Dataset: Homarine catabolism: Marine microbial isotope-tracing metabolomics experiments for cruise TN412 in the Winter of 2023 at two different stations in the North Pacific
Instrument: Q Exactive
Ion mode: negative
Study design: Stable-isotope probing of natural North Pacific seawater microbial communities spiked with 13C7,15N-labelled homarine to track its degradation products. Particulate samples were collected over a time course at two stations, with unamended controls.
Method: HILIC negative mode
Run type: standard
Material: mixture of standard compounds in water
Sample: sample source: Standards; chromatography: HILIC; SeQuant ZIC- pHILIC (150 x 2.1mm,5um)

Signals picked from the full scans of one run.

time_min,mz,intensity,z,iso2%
2.06,176.093,5.3e4,-,-
2.06,99.055,5.1e4,-,-
2.06,175.098,4.1e4,-,-
2.08,516.289,3.6e5,-,-
2.08,116.024,2.4e5,-,-
2.08,174.078,1.7e5,-,-
2.08,213.089,1.7e5,-,-
2.08,148.062,1.2e5,-,-
2.08,169.051,9.2e4,-,-
2.08,134.059,8.6e4,-,-
2.08,239.105,7.1e4,-,-
2.08,199.170,4.0e4,-,-
2.08,227.000,3.9e4,-,-
2.09,68.024,5.4e4,-,-
2.11,124.059,4.2e4,-,-
2.11,151.070,3.9e4,-,-
2.12,76.987,2.6e5,-,-
2.12,164.046,7.7e4,-,-
2.12,171.138,5.1e4,-,-
2.14,170.996,4.9e4,-,-
2.15,517.284,9.1e4,-,-
2.17,115.075,2.6e5,-,-
2.17,61.002,1.7e5,-,-
2.17,227.105,6.9e4,-,-
2.17,103.029,5.1e4,-,-
2.17,110.071,4.9e4,-,-
2.17,226.109,4.2e4,-,-
2.17,187.098,4.0e4,-,-
2.18,76.987,3.2e5,-,-
2.18,107.024,3.1e5,-,-
2.18,119.060,2.0e5,-,-
2.18,216.089,1.7e5,-,-
2.18,200.094,1.5e5,-,-
2.18,119.024,1.4e5,-,-
2.18,225.089,1.4e5,-,-
2.18,156.056,1.3e5,-,-
2.18,185.083,1.3e5,-,-
2.18,158.046,1.3e5,-,-
2.18,133.059,1.2e5,-,-
2.18,122.071,1.2e5,-,-
2.18,171.011,1.1e5,-,-
2.18,203.093,1.1e5,-,-
2.18,117.045,9.8e4,-,-
2.18,215.093,9.7e4,-,-
2.18,201.078,9.0e4,-,-
2.18,187.073,7.7e4,-,-
2.18,200.057,7.6e4,-,-
2.18,193.073,6.2e4,-,-
2.18,119.035,6.1e4,-,-
2.18,178.073,5.8e4,-,-
2.18,255.100,5.7e4,-,-
2.18,71.013,5.5e4,-,-
2.18,180.077,5.4e4,-,-
2.18,197.083,5.2e4,-,-
2.18,160.070,5.1e4,-,-
2.18,241.084,5.1e4,-,-
2.18,215.105,5.0e4,-,-
2.18,158.035,5.0e4,-,-
2.18,172.070,4.6e4,-,-
2.18,182.047,4.4e4,-,-
2.18,112.039,4.2e4,-,-
2.18,170.046,4.1e4,-,-
2.20,199.062,6.1e4,-,-
2.20,108.044,4.7e4,-,-
2.20,80.916,4.4e4,-,-
2.21,61.036,7.1e4,-,-
2.21,93.000,5.7e4,-,-
2.23,74.990,2.9e5,-,-
2.23,92.021,1.5e5,-,-
2.23,93.018,9.9e4,-,-
2.24,241.073,9.1e4,-,-
2.24,184.007,4.6e4,-,-
2.24,165.041,4.2e4,-,-
2.27,135.970,8.8e4,-,-
2.27,115.039,4.9e4,-,-
2.27,212.132,4.9e4,-,-
2.27,148.112,4.5e4,-,-
2.27,334.115,4.3e4,-,-
2.27,172.051,4.2e4,-,-
2.29,100.984,3.5e5,-,-
2.29,101.060,3.1e5,-,-
2.29,89.023,7.1e4,-,-
2.29,94.004,6.4e4,-,-
2.29,87.008,5.4e4,-,-
2.32,334.897,1.6e5,-,-
2.32,74.993,5.3e4,-,-
2.32,612.797,4.2e4,-,-
2.34,294.904,2.1e5,-,-
2.34,506.832,5.9e4,-,-
2.34,367.882,5.4e4,-,-
2.34,90.970,4.8e4,-,-
2.35,169.098,1.9e5,-,-
2.37,146.965,1.2e5,-,-
2.37,184.007,4.0e4,-,-
2.38,440.861,8.9e4,-,-
2.38,312.012,5.9e4,-,-
2.38,61.036,5.1e4,-,-
2.38,268.925,4.5e4,-,-
2.38,483.948,3.9e4,-,-
2.40,347.886,6.2e4,-,-
2.40,129.055,4.3e4,-,-
2.40,171.138,4.0e4,-,-
2.41,109.028,5.1e4,-,-
2.43,213.074,1.7e5,-,-
2.43,199.170,4.8e4,-,-
2.44,114.934,3.9e4,-,-
2.46,61.017,3.1e5,-,-
2.46,122.035,3.0e5,-,-
2.47,99.055,5.9e4,-,-
2.47,110.071,4.1e4,-,-
2.51,377.983,6.3e4,-,-
2.51,100.003,3.9e4,-,-
2.52,152.996,6.1e4,-,-
2.52,119.043,4.0e4,-,-
2.54,61.004,4.6e4,-,-
2.54,107.060,4.1e4,-,-
2.55,122.054,5.6e4,-,-
2.55,182.047,4.5e4,-,-
2.55,222.078,4.3e4,-,-
2.58,166.062,8.0e4,-,-
2.58,76.003,6.2e4,-,-
2.58,251.105,4.6e4,-,-
2.60,103.029,5.5e4,-,-
2.60,241.084,5.2e4,-,-
2.60,200.057,4.9e4,-,-
2.60,612.796,3.9e4,-,-
2.63,172.051,4.6e4,-,-
2.63,417.976,4.1e4,-,-
2.64,211.912,6.1e4,-,-
2.64,129.045,5.6e4,-,-
2.64,114.934,5.2e4,-,-
2.64,215.105,4.8e4,-,-
2.64,135.019,4.6e4,-,-
2.64,207.088,4.4e4,-,-
2.64,214.109,4.2e4,-,-
2.64,231.100,4.1e4,-,-
2.64,164.065,4.1e4,-,-
2.67,116.927,3.6e5,-,-
2.67,95.975,5.0e4,-,-
2.67,123.030,4.1e4,-,-
2.69,473.283,4.2e4,-,-
2.69,251.105,4.2e4,-,-
2.71,515.288,5.4e4,-,-
2.71,135.038,4.0e4,-,-
2.72,114.935,7.4e4,-,-
2.74,76.987,1.7e5,-,-
2.74,84.027,1.1e5,-,-
2.74,71.013,5.6e4,-,-
2.74,92.026,5.0e4,-,-
2.75,121.029,3.0e5,-,-
2.75,87.008,4.3e4,-,-
2.77,61.001,1.8e5,-,-
2.77,199.170,5.7e4,-,-
2.77,272.019,4.7e4,-,-
2.77,212.017,4.7e4,-,-
2.78,164.057,5.4e4,-,-
2.78,141.066,4.3e4,-,-
2.80,69.008,2.3e5,-,-
2.80,123.067,1.4e5,-,-
2.80,121.059,6.8e4,-,-
2.81,61.036,7.9e4,-,-
2.81,197.083,4.7e4,-,-
2.81,337.906,4.7e4,-,-
2.83,176.093,6.6e4,-,-
2.83,192.089,5.9e4,-,-
2.83,170.047,5.7e4,-,-
2.83,266.116,5.0e4,-,-
2.83,195.067,4.2e4,-,-
2.84,108.032,6.3e4,-,-
2.86,121.040,3.5e5,-,-
2.86,171.138,6.3e4,-,-
2.86,240.089,5.0e4,-,-
2.86,110.071,4.7e4,-,-
2.86,80.024,4.1e4,-,-
2.87,108.019,2.7e5,-,-
2.87,99.019,1.9e5,-,-
2.87,137.035,1.3e5,-,-
2.87,114.019,1.3e5,-,-
2.87,127.050,1.2e5,-,-
2.87,150.030,1.0e5,-,-
2.87,114.935,7.7e4,-,-
2.87,172.070,6.7e4,-,-
2.87,293.176,6.4e4,-,-
2.87,187.081,5.3e4,-,-
2.87,231.100,4.9e4,-,-
2.87,115.039,4.7e4,-,-
2.87,215.093,4.6e4,-,-
2.87,116.933,4.2e4,-,-
2.89,132.019,6.1e4,-,-
2.90,110.043,1.9e5,-,-
2.90,125.071,7.1e4,-,-
2.90,170.072,4.3e4,-,-
2.90,110.037,3.9e4,-,-
2.92,377.983,4.7e4,-,-
2.92,160.087,4.6e4,-,-
2.92,148.112,4.5e4,-,-
2.95,249.970,1.3e5,-,-
2.95,84.019,1.2e5,-,-
2.95,79.029,1.2e5,-,-
2.95,96.044,6.5e4,-,-
2.95,177.041,4.7e4,-,-
2.95,149.071,4.7e4,-,-
2.97,94.040,1.3e5,-,-
3.00,76.987,2.3e5,-,-
3.00,176.082,1.0e5,-,-
3.01,109.051,9.5e4,-,-
3.01,119.048,6.0e4,-,-
3.01,120.043,5.0e4,-,-
3.01,97.003,4.5e4,-,-
3.03,145.069,1.3e5,-,-
3.03,212.132,4.6e4,-,-
3.03,101.034,4.5e4,-,-
3.04,61.027,7.8e4,-,-
3.04,189.089,6.0e4,-,-
3.04,80.024,4.2e4,-,-
3.06,108.056,3.6e5,-,-
3.06,173.083,3.1e5,-,-
3.06,97.040,2.8e5,-,-
3.06,134.071,2.7e5,-,-
3.06,116.024,2.7e5,-,-
3.06,93.008,2.6e5,-,-
3.06,119.060,2.2e5,-,-
3.06,162.078,2.1e5,-,-
3.06,156.056,1.7e5,-,-
3.06,84.044,1.6e5,-,-
3.06,225.089,1.5e5,-,-
3.06,104.024,1.5e5,-,-
3.06,210.078,1.4e5,-,-
3.06,158.072,1.3e5,-,-
3.06,188.094,1.3e5,-,-
3.06,151.062,1.3e5,-,-
3.06,122.071,1.2e5,-,-
3.06,237.089,1.2e5,-,-
3.06,166.062,1.1e5,-,-
3.06,138.030,1.0e5,-,-
3.06,158.035,9.3e4,-,-
3.06,140.046,8.9e4,-,-
3.06,230.105,8.7e4,-,-
3.06,227.105,8.7e4,-,-
3.06,96.008,8.5e4,-,-
3.06,205.073,8.2e4,-,-
3.06,139.050,8.1e4,-,-
3.06,143.035,7.5e4,-,-
3.06,129.045,7.4e4,-,-
3.06,187.098,7.4e4,-,-
3.06,182.047,7.2e4,-,-
3.06,172.051,6.5e4,-,-
3.06,94.004,6.0e4,-,-
3.06,184.007,5.6e4,-,-
3.06,96.959,5.0e4,-,-
3.06,185.046,4.9e4,-,-
3.06,181.051,4.2e4,-,-
3.07,146.071,3.4e5,-,-
3.07,144.056,3.3e5,-,-
3.07,135.067,3.1e5,-,-
3.07,189.078,3.0e5,-,-
3.07,161.082,2.9e5,-,-
3.07,198.078,2.7e5,-,-
3.07,149.046,2.6e5,-,-
3.07,89.013,2.4e5,-,-
3.07,187.062,2.2e5,-,-
3.07,160.051,2.2e5,-,-
3.07,161.046,2.2e5,-,-
3.07,158.046,2.2e5,-,-
3.07,216.089,2.1e5,-,-
3.07,165.077,2.1e5,-,-
3.07,123.067,2.0e5,-,-
3.07,174.078,2.0e5,-,-
3.07,202.073,2.0e5,-,-
3.07,204.089,2.0e5,-,-
3.07,188.057,2.0e5,-,-
3.07,148.062,2.0e5,-,-
3.07,185.083,2.0e5,-,-
3.07,146.035,1.9e5,-,-
3.07,173.046,1.9e5,-,-
3.07,160.062,1.8e5,-,-
3.07,184.062,1.8e5,-,-
3.07,190.073,1.8e5,-,-
3.07,213.089,1.7e5,-,-
3.07,119.024,1.7e5,-,-
3.07,174.067,1.7e5,-,-
3.07,200.094,1.7e5,-,-
3.07,147.030,1.6e5,-,-
3.07,191.093,1.6e5,-,-
3.07,183.067,1.5e5,-,-
3.07,111.019,1.5e5,-,-
3.07,94.029,1.4e5,-,-
3.07,115.029,1.4e5,-,-
3.07,228.089,1.4e5,-,-
3.07,93.019,1.4e5,-,-
3.07,164.082,1.3e5,-,-
3.07,201.089,1.3e5,-,-
3.07,95.060,1.3e5,-,-
3.07,164.046,1.3e5,-,-
3.07,239.105,1.3e5,-,-
3.07,201.078,1.3e5,-,-
3.07,137.035,1.2e5,-,-
3.07,135.030,1.2e5,-,-
3.07,149.082,1.2e5,-,-
3.07,187.073,1.1e5,-,-
3.07,203.093,1.1e5,-,-
3.07,196.062,1.1e5,-,-
3.07,199.073,1.1e5,-,-
3.07,176.057,1.1e5,-,-
3.07,117.045,1.1e5,-,-
3.07,146.046,1.0e5,-,-
3.07,137.046,9.7e4,-,-
3.07,218.105,9.6e4,-,-
3.07,200.057,9.4e4,-,-
3.07,211.073,9.2e4,-,-
3.07,191.057,9.1e4,-,-
3.07,119.035,9.1e4,-,-
3.07,215.068,8.5e4,-,-
3.07,193.073,8.3e4,-,-
3.07,178.062,8.2e4,-,-
3.07,255.100,8.2e4,-,-
3.07,243.100,8.2e4,-,-
3.07,178.073,8.0e4,-,-
3.07,199.062,8.0e4,-,-
3.07,93.045,7.9e4,-,-
3.07,223.074,7.8e4,-,-
3.07,215.105,7.7e4,-,-
3.07,215.093,7.5e4,-,-
3.07,252.100,7.5e4,-,-
3.07,151.050,7.4e4,-,-
3.07,241.084,7.0e4,-,-
3.07,232.084,6.9e4,-,-
3.07,226.110,6.8e4,-,-
3.07,137.071,6.8e4,-,-
3.07,179.093,6.5e4,-,-
3.07,179.057,6.3e4,-,-
3.07,224.094,6.3e4,-,-
3.07,257.116,6.2e4,-,-
3.07,242.105,6.2e4,-,-
3.07,176.046,6.0e4,-,-
3.07,152.082,5.9e4,-,-
3.07,76.003,5.9e4,-,-
3.07,141.066,5.8e4,-,-
3.07,218.068,5.6e4,-,-
3.07,282.111,5.3e4,-,-
3.07,240.100,4.3e4,-,-
3.09,169.014,1.1e5,-,-
3.09,142.040,1.1e5,-,-
3.09,229.084,6.2e4,-,-
3.09,240.089,4.9e4,-,-
3.10,124.014,2.2e5,-,-
3.10,214.080,1.6e5,-,-
3.10,131.043,7.4e4,-,-
3.10,93.028,7.4e4,-,-
3.10,212.235,6.2e4,-,-
3.10,180.077,5.9e4,-,-
3.10,165.027,5.8e4,-,-
3.10,117.928,5.3e4,-,-
3.10,106.097,4.0e4,-,-
3.12,61.017,3.5e5,-,-
3.12,114.935,8.4e4,-,-
3.12,211.912,8.0e4,-,-
3.12,334.941,6.5e4,-,-
3.12,81.952,4.5e4,-,-
3.13,169.051,1.2e5,-,-
3.13,112.039,7.4e4,-,-
3.13,154.061,6.1e4,-,-
3.13,146.024,4.8e4,-,-
3.13,231.100,4.6e4,-,-
3.18,67.029,3.1e5,-,-
3.18,108.056,2.7e5,-,-
3.18,74.024,2.1e5,-,-
3.18,98.035,1.4e5,-,-
3.18,117.020,1.1e5,-,-
3.18,115.050,9.9e4,-,-
3.18,85.040,8.0e4,-,-
3.18,103.029,7.4e4,-,-
3.18,124.059,6.1e4,-,-
3.18,181.073,4.3e4,-,-
3.20,86.024,3.6e5,-,-
3.20,112.051,7.3e4,-,-
3.20,116.034,4.8e4,-,-
3.20,74.993,4.0e4,-,-
3.21,153.981,1.1e5,-,-
3.21,163.004,8.6e4,-,-
3.21,84.008,8.0e4,-,-
3.21,124.010,7.2e4,-,-
3.24,152.046,1.1e5,-,-
3.24,165.041,4.7e4,-,-
3.24,151.039,3.9e4,-,-
3.29,124.014,2.7e5,-,-
3.29,238.128,4.6e4,-,-
3.29,61.037,4.6e4,-,-
3.30,268.969,7.3e4,-,-
3.30,125.015,5.7e4,-,-
3.30,207.990,4.9e4,-,-
3.32,194.906,4.7e4,-,-
3.33,61.027,7.0e4,-,-
3.35,115.039,4.7e4,-,-
3.39,61.004,6.8e4,-,-
3.39,196.062,4.6e4,-,-
3.41,107.049,4.4e4,-,-
3.42,311.169,4.3e4,-,-
3.45,171.138,4.2e4,-,-
3.47,80.964,3.3e5,-,-
